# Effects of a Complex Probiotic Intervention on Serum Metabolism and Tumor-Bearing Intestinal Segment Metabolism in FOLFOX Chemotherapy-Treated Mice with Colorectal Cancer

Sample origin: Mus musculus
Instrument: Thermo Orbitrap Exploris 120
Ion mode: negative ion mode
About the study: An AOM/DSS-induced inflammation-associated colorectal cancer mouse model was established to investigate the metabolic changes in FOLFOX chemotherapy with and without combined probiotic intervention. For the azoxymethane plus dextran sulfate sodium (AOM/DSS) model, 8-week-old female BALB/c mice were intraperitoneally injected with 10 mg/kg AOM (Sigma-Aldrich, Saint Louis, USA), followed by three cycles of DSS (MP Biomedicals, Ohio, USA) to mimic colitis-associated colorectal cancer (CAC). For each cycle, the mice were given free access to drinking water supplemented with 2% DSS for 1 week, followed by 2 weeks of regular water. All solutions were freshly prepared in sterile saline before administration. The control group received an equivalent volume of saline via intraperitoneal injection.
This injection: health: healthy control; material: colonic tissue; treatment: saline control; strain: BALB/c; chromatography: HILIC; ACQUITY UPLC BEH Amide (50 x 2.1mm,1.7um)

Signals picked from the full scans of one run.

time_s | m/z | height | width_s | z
245 | 508.984 | 1.5e5 | 2 | -
245 | 330.021 | 1.5e5 | 6 | -
245 | 258.985 | 1.4e6 | 3 | 1
245 | 346.054 | 1.1e6 | 7 | 1
245 | 343.018 | 9.3e5 | 5 | -
245 | 399.009 | 9.2e5 | 5 | -
245 | 527.053 | 7.5e5 | 3 | -
245 | 525.037 | 5.3e5 | 3 | -
245 | 473.045 | 4.0e5 | 3 | -
245 | 400.970 | 2.9e5 | 3 | -
245 | 246.967 | 2.4e5 | 4 | -
245 | 457.013 | 2.1e5 | 3 | -
245 | 326.004 | 1.8e5 | 3 | -
245 | 531.049 | 1.8e5 | 5 | -
245 | 305.026 | 1.8e5 | 3 | -
246 | 613.137 | 5.9e5 | 2 | -
246 | 270.001 | 4.5e5 | 5 | -
246 | 494.056 | 3.1e5 | 3 | -
246 | 118.998 | 2.9e5 | 5 | -
246 | 290.954 | 2.4e5 | 4 | -
246 | 250.993 | 2.2e5 | 7 | -
246 | 492.041 | 1.9e5 | 3 | -
246 | 420.009 | 1.8e5 | 4 | -
246 | 334.124 | 1.7e5 | 7 | -
246 | 288.939 | 1.6e5 | 5 | -
247 | 253.008 | 5.1e5 | 5 | -
247 | 404.046 | 4.2e5 | 5 | -
247 | 312.905 | 3.7e5 | 3 | -
247 | 99.006 | 3.5e5 | 24 | -
247 | 383.035 | 2.8e5 | 3 | -
247 | 255.983 | 2.3e5 | 4 | -
247 | 664.089 | 2.0e5 | 3 | -
247 | 362.985 | 1.9e5 | 4 | -
247 | 365.001 | 1.7e5 | 4 | -
247 | 274.989 | 1.5e5 | 12 | -
248 | 566.121 | 2.3e6 | 3 | 1
248 | 401.024 | 7.0e5 | 4 | 1
248 | 588.103 | 3.7e5 | 3 | 1
248 | 282.557 | 3.3e5 | 3 | 2
248 | 78.960 | 1.8e5 | 3 | -
248 | 552.062 | 1.6e5 | 3 | -
248 | 199.001 | 8.3e5 | 11 | -
248 | 311.014 | 5.3e5 | 9 | -
248 | 565.046 | 4.6e5 | 4 | 1
248 | 459.030 | 3.8e5 | 5 | -
248 | 387.009 | 1.8e5 | 4 | -
248 | 371.014 | 1.8e5 | 4 | -
248 | 429.019 | 1.7e5 | 4 | -
248 | 423.006 | 1.6e5 | 4 | -
249 | 261.001 | 1.4e6 | 8 | -
249 | 323.027 | 1.2e6 | 5 | 1
249 | 429.054 | 1.1e6 | 2 | 1
249 | 459.064 | 9.5e5 | 3 | -
249 | 291.082 | 7.6e5 | 3 | -
249 | 317.027 | 6.4e5 | 5 | -
249 | 298.069 | 5.5e5 | 4 | -
249 | 461.080 | 5.4e5 | 3 | -
249 | 319.006 | 5.1e5 | 8 | -
249 | 363.983 | 4.2e5 | 5 | -
249 | 310.992 | 3.7e5 | 4 | -
249 | 308.977 | 3.7e5 | 4 | -
249 | 547.119 | 3.6e5 | 3 | -
249 | 211.000 | 3.3e5 | 6 | -
249 | 263.988 | 3.2e5 | 3 | -
249 | 487.098 | 2.2e5 | 3 | -
249 | 329.029 | 1.8e5 | 4 | -
249 | 278.967 | 1.6e5 | 5 | -
249 | 472.025 | 1.5e5 | 3 | -
250 | 240.975 | 1.0e6 | 10 | -
250 | 228.975 | 9.2e5 | 5 | -
250 | 285.001 | 7.2e5 | 4 | -
250 | 362.049 | 5.1e5 | 5 | -
250 | 242.990 | 5.1e5 | 4 | -
250 | 453.074 | 4.7e5 | 3 | -
250 | 302.027 | 4.4e5 | 3 | -
250 | 344.001 | 4.3e5 | 3 | -
250 | 316.006 | 3.9e5 | 5 | -
250 | 266.006 | 3.4e5 | 3 | -
250 | 226.012 | 2.8e5 | 8 | -
250 | 246.985 | 2.7e5 | 5 | -
250 | 309.039 | 2.3e5 | 3 | -
250 | 238.905 | 2.2e5 | 4 | -
250 | 313.043 | 2.0e5 | 5 | -
250 | 216.957 | 1.9e5 | 7 | -
250 | 359.063 | 9.8e5 | 3 | -
250 | 285.012 | 5.6e5 | 3 | -
250 | 218.030 | 5.5e5 | 3 | -
250 | 375.037 | 3.6e5 | 3 | -
250 | 435.047 | 3.4e5 | 3 | 1
250 | 567.100 | 3.3e5 | 3 | -
250 | 272.088 | 2.7e5 | 3 | -
250 | 477.068 | 2.4e5 | 3 | -
250 | 509.095 | 2.4e5 | 3 | -
250 | 157.014 | 2.2e5 | 3 | -
250 | 507.079 | 2.1e5 | 3 | -
250 | 441.067 | 1.9e5 | 3 | -
250 | 361.066 | 1.7e5 | 5 | -
251 | 175.024 | 1.3e6 | 3 | -
251 | 445.051 | 1.1e6 | 3 | -
251 | 382.051 | 1.8e5 | 7 | -
251 | 314.964 | 1.6e5 | 8 | -
252 | 446.070 | 7.2e5 | 3 | -
252 | 328.990 | 6.4e5 | 5 | -
252 | 244.022 | 5.2e5 | 5 | -
252 | 313.003 | 4.7e5 | 18 | -
252 | 652.079 | 4.6e5 | 3 | -
252 | 376.042 | 4.4e5 | 3 | -
252 | 236.987 | 3.7e5 | 9 | -
252 | 305.044 | 2.6e5 | 11 | 1
252 | 311.975 | 2.4e5 | 3 | -
252 | 325.536 | 2.1e5 | 3 | -
252 | 331.042 | 1.3e6 | 5 | 1
252 | 369.020 | 7.2e5 | 5 | 1
252 | 270.985 | 5.5e5 | 10 | -
252 | 349.053 | 5.4e5 | 8 | -
252 | 330.995 | 5.3e5 | 13 | 1
252 | 243.027 | 3.6e5 | 5 | -
252 | 437.034 | 2.4e5 | 5 | 1
252 | 235.008 | 2.2e5 | 16 | -
252 | 282.984 | 1.8e5 | 3 | -
252 | 398.026 | 1.5e5 | 5 | -
253 | 300.048 | 1.9e6 | 7 | 1
253 | 300.996 | 6.0e5 | 12 | -
253 | 289.948 | 3.5e5 | 15 | -
253 | 146.045 | 2.9e5 | 9 | -
253 | 274.032 | 2.9e5 | 11 | -
253 | 290.944 | 1.9e5 | 14 | -
253 | 190.035 | 1.7e5 | 4 | -
253 | 466.999 | 1.6e5 | 5 | -
253 | 451.024 | 1.6e5 | 5 | -
253 | 338.038 | 1.6e5 | 5 | -
254 | 132.030 | 8.1e5 | 12 | -
254 | 204.014 | 6.1e5 | 3 | -
254 | 281.014 | 4.9e5 | 10 | -
254 | 145.014 | 3.8e5 | 3 | -
254 | 209.975 | 3.7e5 | 16 | -
254 | 262.953 | 3.6e5 | 8 | -
254 | 147.029 | 2.8e5 | 21 | -
254 | 82.954 | 2.1e5 | 16 | -
254 | 272.882 | 2.0e5 | 8 | -
254 | 281.978 | 1.8e5 | 20 | -
254 | 198.954 | 1.5e5 | 17 | -
254 | 201.025 | 1.0e6 | 26 | -
254 | 194.905 | 9.1e5 | 10 | -
254 | 282.974 | 6.5e5 | 16 | 1
254 | 196.985 | 4.8e5 | 8 | -
254 | 384.032 | 3.9e5 | 3 | -
254 | 254.014 | 3.8e5 | 10 | -
254 | 132.995 | 3.6e5 | 16 | -
254 | 146.965 | 3.3e5 | 8 | -
254 | 173.965 | 3.0e5 | 15 | -
254 | 154.062 | 2.4e5 | 19 | -
254 | 200.965 | 2.2e5 | 15 | -
254 | 235.953 | 2.0e5 | 7 | -
254 | 329.002 | 1.6e5 | 5 | -
254 | 143.991 | 1.6e5 | 16 | -
254 | 243.061 | 1.6e5 | 3 | -
254 | 172.957 | 1.5e5 | 17 | -
255 | 350.987 | 2.0e6 | 3 | -
255 | 211.996 | 1.4e6 | 3 | -
255 | 261.072 | 1.2e6 | 3 | 1
255 | 255.985 | 1.1e6 | 3 | -
255 | 368.998 | 6.9e5 | 3 | -
255 | 205.035 | 2.9e5 | 8 | -
255 | 269.942 | 2.1e5 | 17 | -
255 | 390.980 | 1.9e5 | 10 | -
255 | 101.980 | 1.6e5 | 16 | -
256 | 210.972 | 1.5e6 | 16 | -
256 | 275.088 | 1.2e6 | 5 | 1
256 | 117.019 | 1.0e6 | 3 | -
256 | 270.938 | 8.0e5 | 16 | -
256 | 287.952 | 7.7e5 | 15 | -
256 | 217.002 | 6.8e5 | 26 | -
256 | 651.095 | 5.5e5 | 3 | 1
256 | 315.022 | 5.5e5 | 3 | -
256 | 161.009 | 3.6e5 | 3 | -
256 | 366.926 | 3.4e5 | 12 | -
256 | 629.052 | 3.2e5 | 3 | -
256 | 489.040 | 1.9e5 | 7 | -
256 | 429.018 | 1.8e5 | 3 | -
256 | 482.101 | 1.6e5 | 3 | -
256 | 426.020 | 2.3e6 | 5 | 1
256 | 166.975 | 1.9e6 | 3 | -
256 | 196.975 | 6.7e5 | 3 | -
256 | 341.024 | 5.2e5 | 12 | -
256 | 247.056 | 3.9e5 | 3 | -
256 | 448.002 | 3.2e5 | 5 | -
256 | 244.952 | 2.3e5 | 3 | -
256 | 229.046 | 1.9e5 | 3 | -
256 | 336.999 | 1.6e5 | 12 | -
256 | 460.063 | 1.5e5 | 3 | -
257 | 338.065 | 6.3e5 | 3 | -
257 | 273.001 | 3.1e5 | 3 | -
258 | 324.972 | 8.4e5 | 3 | -
258 | 384.993 | 5.7e5 | 5 | -
258 | 322.956 | 5.1e5 | 3 | -
258 | 354.982 | 3.2e5 | 3 | -
258 | 288.995 | 3.2e5 | 14 | -
258 | 436.986 | 2.4e5 | 6 | -
258 | 294.962 | 2.2e5 | 3 | -
